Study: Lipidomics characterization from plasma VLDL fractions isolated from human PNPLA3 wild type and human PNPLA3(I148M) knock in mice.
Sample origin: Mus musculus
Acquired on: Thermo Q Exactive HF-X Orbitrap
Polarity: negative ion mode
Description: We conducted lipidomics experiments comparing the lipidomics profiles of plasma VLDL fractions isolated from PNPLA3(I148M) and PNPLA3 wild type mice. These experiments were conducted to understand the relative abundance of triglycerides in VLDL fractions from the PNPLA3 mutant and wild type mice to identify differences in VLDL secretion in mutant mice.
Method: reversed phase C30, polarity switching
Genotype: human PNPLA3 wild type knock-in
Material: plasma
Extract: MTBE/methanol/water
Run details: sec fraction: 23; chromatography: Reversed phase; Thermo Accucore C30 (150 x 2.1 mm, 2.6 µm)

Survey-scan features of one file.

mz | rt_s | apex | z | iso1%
204.9701 | 1341 | 1.5e5 | - | -
651.6311 | 1341 | 1.4e5 | - | -
482.4666 | 1341 | 1.3e5 | - | -
213.0990 | 1341 | 1.2e5 | - | -
677.6825 | 1341 | 1.2e5 | - | -
371.1684 | 1341 | 1.1e5 | - | -
253.0891 | 1341 | 1.1e5 | - | -
264.9343 | 1341 | 1.1e5 | - | -
691.6978 | 1341 | 1.0e5 | - | -
286.1164 | 1341 | 9.9e4 | - | -
358.0862 | 1341 | 9.8e4 | - | -
454.4351 | 1341 | 9.2e4 | - | -
219.0983 | 1341 | 8.3e4 | - | -
411.3850 | 1342 | 2.2e5 | - | -
510.8820 | 1342 | 2.2e5 | - | -
535.9356 | 1342 | 1.8e5 | - | -
285.9673 | 1342 | 1.5e5 | - | -
578.8693 | 1342 | 1.5e5 | - | -
469.9135 | 1342 | 1.3e5 | - | -
457.9192 | 1342 | 1.2e5 | - | -
421.9425 | 1342 | 1.1e5 | - | -
344.0910 | 1342 | 1.1e5 | - | -
308.9161 | 1342 | 1.1e5 | - | -
536.8854 | 1342 | 1.1e5 | - | -
623.6001 | 1342 | 1.0e5 | - | -
325.0345 | 1342 | 9.5e4 | - | -
707.6931 | 1342 | 9.5e4 | - | -
567.5367 | 1342 | 9.4e4 | - | -
679.6622 | 1342 | 9.2e4 | - | -
748.6200 | 1342 | 9.1e4 | - | -
403.1584 | 1342 | 8.9e4 | - | -
262.1238 | 1342 | 8.3e4 | - | -
595.5685 | 1342 | 8.3e4 | - | -
440.4196 | 1342 | 8.2e4 | - | -
588.8348 | 1342 | 7.9e4 | - | -
387.1640 | 1342 | 7.5e4 | - | -
301.1155 | 1343 | 2.2e5 | - | -
212.9875 | 1343 | 2.1e5 | - | -
523.5099 | 1343 | 2.0e5 | - | -
333.9384 | 1343 | 1.5e5 | - | -
346.9977 | 1343 | 1.5e5 | - | -
446.9062 | 1343 | 1.3e5 | - | -
401.9257 | 1343 | 1.2e5 | - | -
710.6513 | 1343 | 1.2e5 | - | -
321.9438 | 1343 | 1.1e5 | - | -
508.8942 | 1343 | 1.1e5 | - | -
384.0838 | 1343 | 1.1e5 | - | -
301.5269 | 1343 | 9.8e4 | - | -
334.9974 | 1343 | 9.7e4 | - | -
385.1347 | 1343 | 8.4e4 | - | -
496.4827 | 1343 | 8.4e4 | - | -
255.1099 | 1343 | 7.1e4 | - | -
772.9585 | 1343 | 2.1e5 | - | -
249.0093 | 1343 | 2.1e5 | - | -
224.8210 | 1343 | 2.0e5 | - | -
249.1497 | 1343 | 1.1e5 | - | -
702.5878 | 1343 | 1.1e5 | - | -
367.9069 | 1343 | 1.1e5 | - | -
246.1210 | 1343 | 1.1e5 | - | -
586.8372 | 1343 | 1.1e5 | - | -
539.5052 | 1343 | 9.5e4 | - | -
737.5823 | 1343 | 9.2e4 | - | -
264.0951 | 1343 | 8.2e4 | - | -
542.4864 | 1343 | 7.4e4 | - | -
407.1458 | 1343 | 7.2e4 | - | -
248.8291 | 1344 | 1.4e5 | - | -
522.9113 | 1344 | 1.3e5 | - | -
300.9761 | 1344 | 1.1e5 | - | -
559.4403 | 1344 | 7.4e4 | - | -
751.7185 | 1345 | 1.5e5 | - | -
506.8722 | 1345 | 1.0e5 | - | -
390.8706 | 1345 | 7.9e4 | - | -
723.6869 | 1346 | 1.9e5 | - | -
224.8243 | 1346 | 1.4e5 | - | -
262.0751 | 1347 | 1.6e5 | - | -
625.5771 | 1347 | 1.1e5 | - | -
225.8969 | 1347 | 1.0e5 | - | -
247.7958 | 1347 | 9.4e4 | - | -
249.0229 | 1348 | 8.9e4 | - | -
556.8703 | 1349 | 7.7e4 | - | -
606.8488 | 1349 | 8.9e4 | - | -
202.9179 | 1349 | 7.9e4 | - | -
466.9446 | 1350 | 7.4e4 | - | -
230.0413 | 1351 | 8.6e4 | - | -
584.8407 | 1351 | 7.8e4 | - | -
315.1426 | 1352 | 8.3e4 | - | -
854.9622 | 1352 | 8.3e4 | - | -
570.8900 | 1353 | 9.4e4 | - | -
269.1399 | 1354 | 1.1e5 | - | -
248.7297 | 1355 | 1.3e5 | - | -
798.6067 | 1355 | 1.1e5 | - | -
255.1098 | 1355 | 1.0e5 | - | -
276.1037 | 1355 | 9.5e4 | - | -
710.6500 | 1355 | 7.8e4 | - | -
399.1503 | 1356 | 7.0e4 | - | -
262.0750 | 1357 | 2.1e5 | - | -
572.8876 | 1357 | 1.1e5 | - | -
285.9673 | 1357 | 8.7e4 | - | -
793.6302 | 1358 | 1.2e5 | - | -
724.6902 | 1358 | 1.2e5 | - | -
258.1213 | 1358 | 9.8e4 | - | -
835.8131 | 1358 | 9.3e4 | - | -
426.9845 | 1358 | 8.1e4 | - | -
204.9700 | 1358 | 7.8e4 | - | -
467.9484 | 1358 | 7.7e4 | - | -
498.7850 | 1359 | 1.9e5 | - | -
348.8699 | 1359 | 1.8e5 | - | -
317.9658 | 1359 | 1.0e5 | - | -
522.9116 | 1359 | 8.2e4 | - | -
557.8340 | 1360 | 1.1e5 | - | -
492.8558 | 1360 | 1.0e5 | - | -
231.0482 | 1360 | 9.6e4 | - | -
247.0940 | 1362 | 1.2e5 | - | -
751.7177 | 1363 | 1.4e5 | - | -
250.9806 | 1365 | 1.3e5 | - | -
466.9445 | 1365 | 1.1e5 | - | -
247.7957 | 1365 | 1.0e5 | - | -
486.4226 | 1365 | 9.0e4 | - | -
334.0266 | 1365 | 7.3e4 | - | -
668.6275 | 1365 | 1.8e5 | - | -
586.8379 | 1365 | 1.2e5 | - | -
625.5768 | 1365 | 6.6e4 | - | -
635.6358 | 1366 | 1.7e5 | - | -
262.9895 | 1366 | 1.3e5 | - | -
429.1356 | 1366 | 9.7e4 | - | -
529.4728 | 1366 | 8.7e4 | - | -
403.1589 | 1366 | 8.6e4 | - | -
421.9425 | 1367 | 2.5e5 | - | -
470.9729 | 1367 | 2.2e5 | - | -
292.0903 | 1367 | 1.9e5 | - | -
376.9040 | 1367 | 1.6e5 | - | -
651.6307 | 1367 | 1.5e5 | - | -
293.1027 | 1367 | 1.4e5 | - | -
241.0945 | 1367 | 1.4e5 | - | -
399.1499 | 1367 | 1.4e5 | - | -
384.1140 | 1367 | 1.3e5 | - | -
400.1088 | 1367 | 1.2e5 | - | -
538.9603 | 1367 | 1.1e5 | - | -
264.0953 | 1367 | 1.1e5 | - | -
315.1424 | 1367 | 1.1e5 | - | -
567.5371 | 1367 | 1.1e5 | - | -
622.6231 | 1367 | 9.9e4 | - | -
328.0766 | 1367 | 9.1e4 | - | -
215.8681 | 1367 | 9.0e4 | - | -
512.8789 | 1367 | 9.0e4 | - | -
542.8552 | 1367 | 8.9e4 | - | -
401.9256 | 1368 | 2.5e5 | - | -
371.9017 | 1368 | 2.5e5 | - | -
334.9978 | 1368 | 2.5e5 | - | -
300.0817 | 1368 | 2.4e5 | - | -
537.5260 | 1368 | 2.3e5 | - | -
743.5959 | 1368 | 2.0e5 | - | -
400.9096 | 1368 | 1.8e5 | - | -
427.1564 | 1368 | 1.7e5 | - | -
454.4355 | 1368 | 1.5e5 | - | -
702.5883 | 1368 | 1.5e5 | - | -
267.0104 | 1368 | 1.5e5 | - | -
386.1298 | 1368 | 1.5e5 | - | -
435.8945 | 1368 | 1.5e5 | - | -
301.0768 | 1368 | 1.5e5 | - | -
244.1065 | 1368 | 1.4e5 | - | -
514.8937 | 1368 | 1.4e5 | - | -
257.1256 | 1368 | 1.4e5 | - | -
623.5994 | 1368 | 1.4e5 | - | -
444.8916 | 1368 | 1.4e5 | - | -
595.5683 | 1368 | 1.4e5 | - | -
365.1350 | 1368 | 1.2e5 | - | -
291.0869 | 1368 | 1.2e5 | - | -
713.6214 | 1368 | 1.2e5 | 1 | 73
705.7136 | 1368 | 1.1e5 | - | -
458.8948 | 1368 | 1.1e5 | - | -
396.8916 | 1368 | 1.1e5 | - | -
362.9413 | 1368 | 9.3e4 | - | -
361.1483 | 1368 | 9.0e4 | - | -
525.4710 | 1368 | 8.7e4 | - | -
295.0156 | 1368 | 7.3e4 | - | -
510.8822 | 1369 | 2.4e5 | - | -
204.9700 | 1369 | 2.4e5 | - | -
308.9164 | 1369 | 2.2e5 | - | -
709.6472 | 1369 | 2.2e5 | 1 | 48
656.8862 | 1369 | 2.0e5 | - | -
294.9527 | 1369 | 2.0e5 | - | -
321.9440 | 1369 | 2.0e5 | - | -
414.1247 | 1369 | 1.9e5 | - | -
253.0888 | 1369 | 1.9e5 | - | -
455.1518 | 1369 | 1.9e5 | - | -
707.6936 | 1369 | 1.7e5 | - | -
327.0925 | 1369 | 1.7e5 | - | -
439.8892 | 1369 | 1.7e5 | - | -
469.9135 | 1369 | 1.6e5 | - | -
343.9259 | 1369 | 1.6e5 | - | -
225.8970 | 1369 | 1.5e5 | - | -
240.9288 | 1369 | 1.5e5 | - | -
208.0492 | 1369 | 1.5e5 | - | -
385.1345 | 1369 | 1.4e5 | - | -
371.1689 | 1369 | 1.4e5 | - | -
539.5058 | 1369 | 1.4e5 | - | -
332.9223 | 1369 | 1.3e5 | - | -
457.9192 | 1369 | 1.1e5 | - | -
246.1210 | 1369 | 1.1e5 | - | -
